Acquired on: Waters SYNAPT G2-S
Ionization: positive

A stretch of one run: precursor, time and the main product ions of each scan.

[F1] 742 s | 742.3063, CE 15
740.6345 81
719.0019 99
712.1093 69
645.7457 100
635.0831 88
591.7694 68
569.5403 74
548.3520 68
463.3666 72
147.1008 71

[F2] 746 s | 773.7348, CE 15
758.4673 12
746.4814 7
669.1639 7
639.8947 8
582.1119 7
538.6514 8
532.6645 8
185.0758 6
184.0754 100
89.0595 7

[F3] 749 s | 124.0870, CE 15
124.0873 70
108.0697 100

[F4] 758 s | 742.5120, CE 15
675.4260 30
675.3582 32
626.0472 28
619.4714 41
560.6019 25
553.6879 31
476.2950 61
363.1667 68
184.0739 100
101.0603 42

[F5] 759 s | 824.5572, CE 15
824.5567 100
778.9916 12
767.4819 17
766.4931 30
766.4736 15
765.4983 12
765.4799 67
184.0785 14
184.0737 20
162.9543 17

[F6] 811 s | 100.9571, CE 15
92.4195 81
69.3301 42
64.5246 100
63.9142 39
63.7510 55
51.6786 58

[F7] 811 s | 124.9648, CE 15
91.9584 74
75.2753 34
67.7027 100
63.0514 53

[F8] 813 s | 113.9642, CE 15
104.8731 72
97.0160 32
83.0109 53
77.0338 82
76.9374 29
76.0016 100
68.0282 29
61.0496 29
57.9976 30
51.0192 36

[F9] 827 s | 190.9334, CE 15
167.9153 40
150.9172 32
149.9476 40
135.0470 100
134.0715 42
116.9313 44
112.9547 42
107.0490 94
104.9563 68
70.9400 58

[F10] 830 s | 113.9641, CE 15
113.9632 55
107.0690 62
99.1215 75
94.0180 75
74.9581 31
69.0404 33
68.0624 100
62.9456 40
59.9799 39
51.0817 51

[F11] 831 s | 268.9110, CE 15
186.9136 58
185.8864 97
184.8620 100
175.8730 68
169.8610 59
155.8587 58
153.8701 73
140.8741 54
138.8880 59
112.8988 88

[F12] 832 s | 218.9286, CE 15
168.9261 51
163.1140 49
151.9236 52
151.9201 43
140.9428 51
133.9096 41
122.9482 51
120.9543 98
120.9501 100
118.9285 57

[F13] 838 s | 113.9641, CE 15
108.9744 53
107.1200 42
99.8561 42
80.0206 75
67.9669 47
63.0479 35
53.9581 30
51.9265 100

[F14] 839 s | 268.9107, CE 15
214.8856 100
210.8848 49
210.8790 60
204.8952 54
168.8890 51
166.9334 80
145.8750 42
142.8740 38
132.9074 39
132.9036 37

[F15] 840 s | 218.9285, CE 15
217.0879 100
204.8292 23
196.8939 33
174.9827 19
151.9215 52
151.8791 19
139.9601 21
133.9117 48
132.9061 23
100.9336 21

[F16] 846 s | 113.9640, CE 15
109.0367 97
96.9390 45
87.9426 100

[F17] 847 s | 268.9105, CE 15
264.7982 59
210.8841 41
200.9287 43
192.8727 38
167.8595 100
156.8926 39
155.8612 79
153.8675 31
134.8985 77
133.9112 41

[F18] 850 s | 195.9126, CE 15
155.9509 51
152.1182 44
145.8669 73
139.0953 55
138.9625 51
135.8256 73
132.9053 61
114.9785 85
96.9610 100
72.9372 66

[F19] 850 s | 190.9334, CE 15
162.1950 13
150.9156 41
150.9102 7
133.9028 27
132.9041 100
113.9666 35
101.9677 17
88.9574 38
73.9383 14
72.9380 13

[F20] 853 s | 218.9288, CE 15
202.0766 42
180.9604 49
168.9245 27
164.9024 28
151.9209 100
141.9731 30
134.9214 35
133.9863 42
133.9110 81
132.9058 85

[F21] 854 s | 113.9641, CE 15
110.0978 39
96.0957 45
93.9739 74
70.0010 39
54.9333 100

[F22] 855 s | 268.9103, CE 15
244.9074 36
219.8621 39
218.8669 45
210.8821 79
199.8798 52
192.8743 92
184.8640 55
167.9182 65
156.8917 100
149.9090 90

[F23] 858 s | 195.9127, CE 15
175.2275 52
159.2074 57
145.0906 48
122.9943 46
120.9561 94
114.9662 52
96.9626 100
90.9505 58
78.9821 74
72.9387 58

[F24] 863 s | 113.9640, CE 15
111.8818 47
85.0851 38
78.9888 33
78.9018 35
78.0472 100

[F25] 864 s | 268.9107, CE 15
210.8847 100
210.8796 99
210.8728 49
192.9149 46
172.9753 74
156.8948 49
155.8606 72
155.1106 72
139.8655 39
132.9039 69

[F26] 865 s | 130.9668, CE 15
116.9698 100

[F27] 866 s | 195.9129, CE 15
185.0929 61
172.9464 54
162.9186 46
152.9263 45
135.8981 58
127.8998 45
122.9506 42
113.9642 48
102.9454 100
87.9637 41

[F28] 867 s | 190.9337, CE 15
157.9193 19
150.9131 100
135.0444 15
133.9141 18
132.9070 86
127.8624 17
108.0527 17

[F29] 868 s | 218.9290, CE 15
204.0794 80
191.0712 55
177.9340 47
169.9364 65
167.9189 48
162.9410 47
151.9236 44
151.9195 37
132.9040 100
65.0391 40

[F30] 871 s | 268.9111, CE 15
228.8874 30
210.8835 100
192.8704 85
178.8973 29
174.8977 22
170.9219 22
166.9322 23
164.9266 23
149.9070 25
140.8726 24

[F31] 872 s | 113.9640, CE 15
113.9645 100

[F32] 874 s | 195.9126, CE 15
172.9571 46
156.9766 46
138.9653 100
136.0508 48
122.9494 85
120.9521 54
96.9615 52
92.0690 57
80.9868 48
66.9449 60

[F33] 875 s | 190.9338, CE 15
168.9266 67
150.9149 100
147.1696 43
132.9015 61
106.9511 52
104.9604 46
104.1071 50

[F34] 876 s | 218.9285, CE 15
203.1435 24
199.7920 15
151.9246 100
150.9134 30
144.0787 25
143.0727 42
132.9081 26
120.9568 33
115.0576 30
88.9647 18

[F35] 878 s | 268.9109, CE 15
258.1850 53
247.1257 100
211.8816 89
210.8835 91
194.8363 72
192.8696 79
182.7766 54
152.9270 62
149.9085 64
128.9421 51

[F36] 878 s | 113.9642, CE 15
90.5403 100
83.1727 65
51.5741 49

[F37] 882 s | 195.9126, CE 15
156.9785 97
156.9737 98
148.0682 67
140.9522 81
138.9674 89
129.9790 46
128.9033 52
121.0862 48
108.0189 100
71.9346 56

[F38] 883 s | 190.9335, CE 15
180.1616 26
174.1494 16
173.9306 14
167.9180 16
150.9125 15
134.9030 12
132.9053 100
130.0526 19
113.0201 14
69.9529 14

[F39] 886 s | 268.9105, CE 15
236.8392 36
233.8371 31
212.8810 42
210.8798 100
209.8727 39
167.9184 54
154.9803 35
146.8623 33
132.9045 32
51.9381 34

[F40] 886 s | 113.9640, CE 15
105.4818 87
63.9536 100

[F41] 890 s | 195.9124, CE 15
172.9778 53
165.9616 60
146.1085 49
134.9112 51
120.9537 100
120.0678 87
109.0714 58
96.9601 84
60.0492 84
54.0412 66

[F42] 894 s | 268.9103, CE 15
264.7929 74
228.8904 99
210.8991 51
210.8835 59
210.8743 54
192.8688 100
182.9360 51
172.0345 58
170.9002 51
133.9145 51

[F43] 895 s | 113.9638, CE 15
111.7254 100
50.7361 68

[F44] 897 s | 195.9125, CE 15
193.7752 100
178.8796 39
171.9435 39
168.9117 46
152.9523 39
142.0105 41
138.9657 39
121.9545 55
61.0255 71
55.9668 46
